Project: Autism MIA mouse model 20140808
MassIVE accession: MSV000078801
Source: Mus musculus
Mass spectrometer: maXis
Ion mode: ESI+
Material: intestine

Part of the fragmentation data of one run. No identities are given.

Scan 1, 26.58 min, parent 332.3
203.6, int 335
250.2, int 371
256.1, int 317
270.9, int 335
271.6, int 383
282.6, int 317
284.3, int 999
284.9, int 395
288.1, int 353
297.6, int 317
306.6, int 329
308.5, int 359
314.6, int 353
320.6, int 383
321.1, int 413
325.6, int 329
327.8, int 329
332.3, int 981

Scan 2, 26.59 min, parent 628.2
167.5, int 324
277.2, int 425
389.2, int 344
419.9, int 310
462.6, int 324
484.2, int 344
531.2, int 446
557.4, int 378
558.2, int 317
560.3, int 999
561.3, int 412
562.3, int 466
578.2, int 331
589.7, int 371
598.9, int 351
604.0, int 317
626.4, int 432
628.2, int 486

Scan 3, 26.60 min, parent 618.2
105.1, int 468
113.9, int 468
141.0, int 504
155.9, int 432
524.3, int 423
537.8, int 468
560.3, int 432
561.3, int 432
565.9, int 486
568.8, int 450
576.2, int 999
592.3, int 441
594.3, int 432
604.2, int 414
605.2, int 423
611.2, int 738
616.4, int 630
618.4, int 567

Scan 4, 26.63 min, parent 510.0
347.6, int 455
364.9, int 544
386.9, int 482
392.6, int 999
410.5, int 455
412.5, int 642
414.1, int 482
419.7, int 455
422.6, int 490
427.7, int 437
431.6, int 446
431.6, int 544
432.1, int 437
432.5, int 437
450.5, int 464
484.2, int 455
484.8, int 446
500.3, int 473

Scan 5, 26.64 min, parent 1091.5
95.4, int 261
227.1, int 215
392.6, int 346
462.3, int 248
521.2, int 235
538.2, int 202
554.2, int 229
561.3, int 222
562.2, int 242
577.2, int 229
684.4, int 209
898.7, int 366
908.5, int 287
1047.3, int 202
1088.8, int 294
1089.7, int 235
1091.5, int 999
1091.8, int 209

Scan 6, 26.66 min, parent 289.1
107.1, int 227
142.6, int 231
173.1, int 249
182.0, int 231
237.6, int 283
240.4, int 270
247.6, int 358
249.0, int 244
250.6, int 244
259.6, int 319
260.6, int 236
261.1, int 249
268.6, int 999
269.1, int 262
277.6, int 528
278.6, int 244
280.1, int 249
280.1, int 249

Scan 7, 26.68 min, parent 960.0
341.1, int 339
476.8, int 385
494.2, int 348
554.2, int 495
561.3, int 321
711.0, int 330
730.9, int 394
834.4, int 312
861.3, int 412
866.6, int 394
876.2, int 550
882.1, int 358
930.6, int 403
931.3, int 385
957.5, int 330
958.0, int 999
959.9, int 541
960.0, int 568

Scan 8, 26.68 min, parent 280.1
126.0, int 487
131.1, int 572
171.1, int 828
176.5, int 589
198.9, int 453
227.6, int 529
236.9, int 640
240.6, int 538
257.1, int 461
257.9, int 495
259.6, int 504
260.1, int 478
260.1, int 470
268.6, int 999
269.1, int 700
272.1, int 461
272.6, int 538
277.6, int 504

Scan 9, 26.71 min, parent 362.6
190.2, int 410
296.6, int 431
304.6, int 356
314.6, int 370
316.6, int 554
317.1, int 370
320.0, int 390
325.6, int 999
334.1, int 370
336.3, int 479
337.6, int 479
337.6, int 719
344.6, int 370
350.6, int 356
353.6, int 370
354.1, int 616
359.6, int 370
362.6, int 356

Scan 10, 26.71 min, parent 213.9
98.0, int 374
107.0, int 387
116.0, int 360
125.0, int 353
134.0, int 999
156.1, int 380
172.1, int 333
174.0, int 320
176.0, int 292
176.9, int 333
180.1, int 353
189.0, int 489
191.9, int 279
194.1, int 347
194.9, int 313
198.0, int 292
203.6, int 340
212.1, int 320

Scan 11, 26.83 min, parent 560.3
197.2, int 216
306.9, int 198
404.8, int 207
408.4, int 184
437.2, int 272
476.9, int 253
488.0, int 221
513.5, int 193
519.8, int 272
521.2, int 198
537.2, int 276
538.8, int 203
539.2, int 189
546.0, int 216
556.7, int 239
558.2, int 465
560.3, int 999
560.3, int 244

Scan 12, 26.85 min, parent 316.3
147.6, int 380
214.9, int 406
220.2, int 400
253.8, int 500
266.5, int 340
270.1, int 320
276.9, int 320
277.9, int 340
278.9, int 300
283.4, int 300
290.7, int 380
296.0, int 380
296.3, int 519
300.9, int 340
302.2, int 366
305.2, int 353
314.3, int 999
316.3, int 446
